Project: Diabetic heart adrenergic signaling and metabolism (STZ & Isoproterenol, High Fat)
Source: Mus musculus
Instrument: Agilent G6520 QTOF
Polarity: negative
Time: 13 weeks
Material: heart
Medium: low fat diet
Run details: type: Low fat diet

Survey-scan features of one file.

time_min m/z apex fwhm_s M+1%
10.36 444.656 1.6e3 17 -
10.36 848.458 1.2e3 24 48
10.36 210.920 1.2e3 11 -
10.36 446.652 1.1e3 16 -
10.36 386.697 9.1e2 12 -
10.36 266.987 8.7e2 15 -
10.38 152.874 4.0e3 27 -
10.38 258.908 3.9e3 11 -
10.38 172.948 2.1e3 24 -
10.38 846.464 2.0e3 110 -
10.38 312.893 1.8e3 14 -
10.38 502.612 1.8e3 17 -
10.38 247.106 1.5e3 9 -
10.38 984.447 1.5e3 23 -
10.38 500.614 1.3e3 9 -
10.38 384.702 9.1e2 17 -
10.38 880.394 8.6e2 27 -
10.40 210.831 2.0e3 19 -
10.40 699.449 1.9e3 24 58
10.40 272.782 1.9e3 20 -
10.40 911.525 1.7e3 33 42
10.40 232.912 1.6e3 16 -
10.40 986.444 1.5e3 25 -
10.40 198.946 1.4e3 22 -
10.40 215.023 1.4e3 8 -
10.40 324.747 1.3e3 16 -
10.40 127.039 1.3e3 12 -
10.40 847.484 1.1e3 15 -
10.40 930.485 1.0e3 14 -
10.40 558.571 9.8e2 12 -
10.41 701.165 2.6e3 9 26
10.41 136.884 2.3e3 28 -
10.41 208.923 2.1e3 16 -
10.41 326.744 2.1e3 19 -
10.41 395.083 2.0e3 14 -
10.41 154.871 1.7e3 25 -
10.41 844.527 1.6e3 31 62
10.41 959.943 1.5e3 82 -
10.41 560.569 1.4e3 16 -
10.41 504.612 1.1e3 18 -
10.41 878.401 1.0e3 31 -
10.41 259.906 9.8e2 9 -
10.41 212.826 9.3e2 14 -
10.41 160.832 8.8e2 25 -
10.41 330.904 8.7e2 13 -
10.43 820.442 3.2e3 36 50
10.43 885.518 2.2e3 36 -
10.43 195.032 1.6e3 11 -
10.43 160.052 1.5e3 6 -
10.43 208.834 1.5e3 22 -
10.43 794.520 1.3e3 26 -
10.43 220.054 1.3e3 8 -
10.43 217.107 1.3e3 9 -
10.43 304.080 1.2e3 10 -
10.43 254.020 1.1e3 6 -
10.43 401.133 9.9e2 7 -
10.45 469.081 1.8e3 16 -
10.46 269.967 1.1e3 12 -
10.46 288.971 9.7e2 16 -
10.48 316.792 1.1e3 9 -
10.48 203.011 9.5e2 6 -
10.50 256.838 3.0e3 22 -
10.50 258.835 3.0e3 23 -
10.50 200.878 2.2e3 44 -
10.50 260.831 1.0e3 24 -
10.50 314.795 1.0e3 8 -
10.51 296.831 1.0e3 11 -
10.53 306.839 1.6e3 19 -
10.53 167.031 1.1e3 8 -
10.53 346.831 1.0e3 32 -
10.53 364.796 1.0e3 30 -
10.53 288.873 8.8e2 15 -
10.55 304.842 2.8e3 23 -
10.55 410.803 1.4e3 20 -
10.55 162.950 1.3e3 12 -
10.55 344.834 1.3e3 32 -
10.55 334.880 1.0e3 26 -
10.56 198.881 3.6e3 40 -
10.56 228.919 2.6e3 42 -
10.56 286.876 2.5e3 13 -
10.56 294.889 2.1e3 31 -
10.56 352.846 1.9e3 31 -
10.56 240.869 1.7e3 36 -
10.56 392.838 1.2e3 22 -
10.56 182.914 1.1e3 27 -
10.56 354.840 8.4e2 13 -
10.58 180.916 3.1e3 48 -
10.58 352.844 1.7e3 8 -
10.58 144.961 1.0e3 6 -
10.58 402.793 9.9e2 22 -
10.58 214.943 9.2e2 7 -
10.58 400.850 9.2e2 13 -
10.58 204.901 8.8e2 7 -
10.58 246.964 8.4e2 9 -
10.58 72.987 8.0e2 15 -
10.60 238.872 2.8e3 32 -
10.60 208.948 1.7e3 17 -
10.60 190.983 1.7e3 17 -
10.60 248.881 1.6e3 42 -
10.60 232.989 1.1e3 14 -
10.60 167.034 1.1e3 8 -
10.60 164.966 9.7e2 15 -
10.60 170.950 9.1e2 16 -
10.61 150.990 3.6e3 16 -
10.61 206.982 1.3e3 18 -
10.61 362.800 1.2e3 28 -
10.61 168.996 8.7e2 19 -
10.63 216.960 3.1e3 17 -
10.63 214.036 3.0e3 20 -
10.63 236.011 1.1e3 16 -
10.63 170.953 8.3e2 16 -
10.65 87.002 4.3e3 17 -
10.65 306.989 1.1e3 11 -
10.65 280.966 9.7e2 21 -
10.66 397.055 1.6e3 11 -
10.66 313.036 1.2e3 11 -
10.66 396.060 9.1e2 9 -
10.66 335.020 8.5e2 7 -
10.68 144.958 1.4e3 12 -
10.68 166.942 1.4e3 15 -
10.68 256.949 1.1e3 18 -
10.68 214.945 1.0e3 5 -
10.68 859.483 9.7e2 23 69
10.68 271.989 8.6e2 9 -
10.70 168.955 2.5e3 16 -
10.70 244.989 2.0e3 12 -
10.70 130.042 1.4e3 8 -
10.70 874.489 9.2e2 17 -
10.73 181.040 3.3e3 10 -
10.73 143.043 1.9e3 17 -
10.73 210.943 8.1e2 7 -
10.74 150.878 9.0e2 11 -
10.74 298.825 8.8e2 18 -
10.78 270.962 1.8e3 10 -
10.78 137.026 1.4e3 7 -
10.78 248.959 1.1e3 51 -
10.79 287.044 3.7e3 8 -
10.79 383.098 3.3e3 17 -
10.79 217.039 2.5e3 5 -
10.79 279.056 1.8e3 9 -
10.79 216.041 8.9e2 9 -
10.81 279.053 1.7e3 9 -
10.81 134.038 1.5e3 19 -
10.81 286.051 1.0e3 7 -
10.83 174.007 2.2e3 6 -
10.83 168.067 1.3e3 15 -
10.83 405.124 1.2e3 8 -
10.83 421.208 1.1e3 5 -
10.84 302.041 1.5e3 6 -
10.84 164.968 1.2e3 34 -
10.84 204.957 9.8e2 39 -
10.84 769.456 8.7e2 53 -
10.84 443.107 8.6e2 7 -
10.84 99.000 8.6e2 9 -
10.86 784.460 1.0e3 59 60
10.86 302.119 9.5e2 9 -
10.86 810.474 8.7e2 37 51
10.88 405.137 1.3e3 34 -
10.88 878.559 1.2e3 12 63
10.88 198.947 9.7e2 54 -
10.88 911.516 8.4e2 8 -
10.88 150.013 8.0e2 10 -
10.89 160.052 1.9e3 8 -
10.93 116.958 2.8e3 180 -
10.93 176.972 1.7e3 64 -
10.94 225.077 1.2e3 7 -
10.94 791.488 8.5e2 17 -
10.96 88.034 3.9e3 11 -
10.96 240.074 3.7e3 9 16
10.96 321.066 3.7e3 11 -
10.96 226.077 3.6e3 11 -
10.96 201.046 2.5e3 10 -
10.96 437.178 2.2e3 9 -
10.96 558.339 1.3e3 14 -
10.96 550.154 9.9e2 10 44
10.96 243.091 8.1e2 7 -
10.98 452.157 4.3e3 12 40
10.98 549.153 3.6e3 8 27
10.98 316.106 3.5e3 12 -
10.98 244.088 3.3e3 11 19
10.98 300.092 1.8e3 11 -
10.98 444.185 1.5e3 7 -
10.98 315.109 1.2e3 10 -
10.98 896.561 1.2e3 108 -
10.98 225.080 1.1e3 8 -
10.98 558.343 1.1e3 12 46
10.98 373.110 1.0e3 7 -
10.98 262.054 1.0e3 10 -
10.98 334.006 9.6e2 8 -
10.98 200.050 8.5e2 13 -
10.99 298.029 1.6e3 6 -
10.99 451.158 1.4e3 9 -
10.99 548.156 1.4e3 8 -
10.99 864.542 1.3e3 99 -
10.99 304.051 1.2e3 14 -
10.99 801.444 8.1e2 17 -
11.01 400.038 1.5e3 14 -
11.01 297.057 1.1e3 10 -
11.01 765.493 9.8e2 57 -
11.03 773.491 1.2e3 43 -
11.03 829.468 9.6e2 35 -
11.04 217.108 1.7e3 9 -
11.06 217.104 2.1e3 13 -
11.06 180.999 1.3e3 14 -
11.06 820.533 1.1e3 12 -
11.06 248.959 9.9e2 35 -
11.09 847.476 9.3e2 20 -
11.11 665.189 1.3e3 24 42
11.11 819.556 1.1e3 13 -
11.13 154.936 1.3e3 37 -
11.14 185.983 2.5e3 10 -
11.14 404.175 1.1e3 17 -
11.16 176.975 1.3e3 15 -
11.16 703.162 1.0e3 28 58
11.16 187.981 9.9e2 7 -
11.16 247.032 9.7e2 9 -
11.18 111.011 1.8e3 8 -
11.18 207.965 1.5e3 4 -
11.19 286.881 1.2e3 23 -
11.19 152.985 1.0e3 11 -
11.21 832.539 1.0e3 23 -
11.23 164.970 1.3e3 18 -
11.23 421.207 1.3e3 51 -
11.24 450.073 1.2e3 45 -
11.24 865.544 8.8e2 44 -
11.26 182.912 8.5e2 27 -
11.28 176.035 1.2e3 37 -
11.28 821.443 1.0e3 60 -
11.29 451.071 3.7e3 43 -
11.29 282.237 1.2e3 63 -
11.29 911.523 1.1e3 51 -
11.29 118.961 8.4e2 17 -
11.31 256.222 1.2e3 22 -
11.31 847.478 8.5e2 47 -
11.33 818.546 2.5e3 214 54
11.34 790.499 2.5e3 190 -
11.34 468.085 1.7e3 38 -
11.34 327.217 8.3e2 95 -
11.37 470.084 1.1e3 27 -
11.39 307.098 1.6e3 18 -
11.39 832.539 8.8e2 13 -
11.42 764.486 3.2e3 226 -
11.44 443.114 1.3e3 60 -
11.44 174.093 9.7e2 11 -
11.46 146.036 2.2e3 9 -
11.46 195.800 1.1e3 59 -
11.46 452.075 8.3e2 34 -
11.49 103.033 2.7e3 10 -
11.49 820.531 1.2e3 22 54
11.49 822.439 8.8e2 35 -
11.51 231.050 1.6e3 23 -
11.51 794.526 9.4e2 13 -
11.51 233.044 8.2e2 11 -
11.54 195.074 1.2e3 23 -
11.54 409.062 9.8e2 24 -
11.56 635.184 1.2e3 124 52
11.56 174.096 1.1e3 23 -
11.56 160.831 8.1e2 51 -
11.57 131.074 3.2e3 27 -
11.57 147.057 3.2e3 11 -
11.59 203.056 1.2e3 9 -
11.59 405.139 1.0e3 33 -
11.59 847.486 8.4e2 12 -
11.61 247.029 1.5e3 32 -
11.62 229.998 1.0e3 11 -
11.64 844.522 1.1e3 26 -
11.64 442.117 1.1e3 28 -
11.64 196.891 8.8e2 18 -
11.66 187.061 2.1e3 8 -
11.66 391.053 1.1e3 19 -
11.66 210.988 1.0e3 10 -
11.66 252.052 8.5e2 18 -
11.67 197.796 1.4e3 70 -
11.67 262.858 1.3e3 34 -
11.69 189.076 2.0e3 23 -
11.69 154.937 1.8e3 41 -
11.69 519.089 1.2e3 44 -
11.69 199.060 8.3e2 8 -
11.72 211.062 9.8e2 15 -
11.72 832.547 8.4e2 22 -
11.74 105.012 8.5e2 12 -
11.76 846.469 1.1e3 18 -
11.77 282.237 1.2e3 51 -
11.79 110.065 1.2e3 19 -
11.81 136.883 1.0e3 66 -
11.82 247.058 1.3e3 7 -
11.82 181.099 8.7e2 18 -
11.84 172.996 3.6e3 13 -
11.84 283.044 1.9e3 10 -
11.84 208.973 1.5e3 13 -
11.84 325.021 9.7e2 12 -
11.84 299.017 8.7e2 16 -
11.84 828.960 8.4e2 107 -
11.86 226.088 2.4e3 10 -
11.86 188.969 2.2e3 10 -
11.86 341.002 8.0e2 10 -
11.87 227.189 8.1e2 35 -
11.89 263.041 1.1e3 23 -
11.91 132.928 1.2e3 13 -
11.91 236.848 1.2e3 7 -
11.94 196.894 8.2e2 8 -
11.96 862.436 1.1e3 11 -
11.97 405.138 1.0e3 11 -
12.00 256.223 1.1e3 95 -
12.00 280.829 8.8e2 9 -
12.00 336.791 8.7e2 21 -
12.02 278.831 1.8e3 19 -
12.04 156.980 1.9e3 15 -
12.04 248.958 1.0e3 16 -
12.05 252.053 1.6e3 18 -
12.07 204.901 3.7e3 134 -
12.07 179.045 8.7e2 6 -
12.10 836.414 9.4e2 41 59
12.12 342.812 9.8e2 12 -
12.12 318.830 8.9e2 6 -
12.14 188.923 9.1e2 10 -
12.14 326.835 8.4e2 19 -
12.14 844.524 8.1e2 38 -
12.15 352.764 1.2e3 18 -
12.15 280.831 1.0e3 10 -
12.17 208.058 8.0e2 11 -
12.19 278.043 2.0e3 9 -
12.19 192.971 1.6e3 9 -
12.19 380.072 1.5e3 10 -
12.19 181.015 1.2e3 17 -
12.19 230.830 1.1e3 14 -
12.19 75.003 9.7e2 11 -
12.19 208.950 9.6e2 7 -
12.19 89.018 8.9e2 9 -
12.19 309.009 8.6e2 6 -
12.20 194.971 1.2e3 10 -
12.20 238.989 9.3e2 13 -
12.20 208.953 9.3e2 7 -
12.22 233.033 1.2e3 13 -
12.22 117.009 9.4e2 7 -
12.24 280.222 1.4e3 124 -
12.24 302.766 8.6e2 27 -
12.25 241.046 1.2e3 13 -
12.29 155.037 2.1e3 9 -
12.29 203.091 1.8e3 13 -
12.29 342.808 1.4e3 30 -
12.29 334.799 1.2e3 27 -
12.29 230.901 1.2e3 57 -
12.29 196.908 1.0e3 11 -
12.30 336.794 1.1e3 32 -
12.34 216.086 1.1e3 26 -
12.34 410.730 8.5e2 8 -
12.35 165.030 1.1e3 11 -
12.37 170.995 1.3e3 12 -
12.37 405.140 1.0e3 18 -
12.37 232.826 8.8e2 27 -
12.37 318.958 8.1e2 8 -
12.37 318.841 8.1e2 25 -
12.39 170.997 1.5e3 11 -
12.39 519.090 8.9e2 40 -
12.39 267.016 8.3e2 11 -
12.39 437.054 8.1e2 28 -
12.40 110.891 3.7e3 110 -
12.40 378.087 1.6e3 7 -
12.40 214.857 1.3e3 43 -
12.40 280.830 1.0e3 80 -
12.40 152.985 8.5e2 7 -
12.40 472.220 8.2e2 22 -
12.44 278.834 2.4e3 86 -
12.44 156.903 1.3e3 17 -
12.45 243.062 9.8e2 26 -
12.45 270.830 9.2e2 16 -
12.47 221.015 1.2e3 34 -
12.49 416.741 1.3e3 24 -
12.49 288.789 1.2e3 57 -
12.50 286.793 9.7e2 42 -
12.50 983.478 8.1e2 9 -
12.52 179.044 1.8e3 13 -
12.52 324.001 9.9e2 11 -
12.52 515.258 9.6e2 18 -
12.54 166.008 3.4e3 11 -
12.54 359.977 1.0e3 8 -
12.54 860.451 8.1e2 5 -
12.55 179.046 1.9e3 13 -
12.55 203.045 1.4e3 25 -
12.57 304.761 1.1e3 26 -
12.57 214.861 1.1e3 22 -
12.57 205.069 1.1e3 14 -
12.57 221.012 9.7e2 13 -
12.59 219.018 2.0e3 27 -
12.60 181.018 4.3e3 34 -
12.60 195.040 2.9e3 13 16
12.60 503.252 1.0e3 42 -
12.60 470.237 8.5e2 29 -
12.62 307.053 1.9e3 8 -
12.62 230.832 1.6e3 32 -
12.62 201.053 1.2e3 22 -
12.62 176.032 8.5e2 6 -
12.64 196.910 1.3e3 15 -
12.64 192.946 1.2e3 26 -
12.65 336.803 1.0e3 9 -
12.65 134.925 9.1e2 9 -
12.67 225.087 4.0e3 28 24
12.67 165.031 1.5e3 13 -
12.67 342.810 1.5e3 60 -
